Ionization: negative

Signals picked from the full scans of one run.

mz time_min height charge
206.977 5.18 1.7e1 -
371.115 5.19 4.2e1 -
582.064 5.19 3.4e1 -
761.263 5.19 1.6e1 -
434.053 5.20 3.1e1 -
236.100 5.20 1.9e1 -
578.171 5.21 1.4e1 -
533.160 5.22 5.5e1 -
102.950 5.22 2.9e1 -
112.988 5.22 9.1e0 -
218.871 5.22 8.1e0 -
178.977 5.23 1.3e1 -
164.053 5.24 1.2e1 -
174.880 5.24 1.0e1 -
577.164 5.26 6.3e1 -
121.032 5.26 3.9e1 -
385.155 5.27 4.5e1 -
449.147 5.27 2.1e1 -
137.011 5.28 3.9e1 -
207.032 5.28 1.3e1 -
381.971 5.28 1.1e1 -
761.258 5.28 1.0e1 -
764.294 5.29 1.0e1 -
731.069 5.29 2.5e1 -
807.282 5.29 1.7e1 -
578.156 5.29 1.7e1 -
678.138 5.30 4.7e1 -
183.018 5.30 1.7e1 -
134.989 5.30 1.4e1 -
745.304 5.31 4.7e1 1
561.015 5.31 4.6e1 -
465.626 5.31 8.5e0 -
162.898 5.31 7.1e0 -
468.162 5.32 3.2e1 -
725.205 5.32 1.6e1 -
532.082 5.33 2.7e1 -
535.153 5.34 2.6e1 -
798.241 5.34 8.6e0 -
439.163 5.34 8.0e1 -
875.268 5.34 3.6e1 -
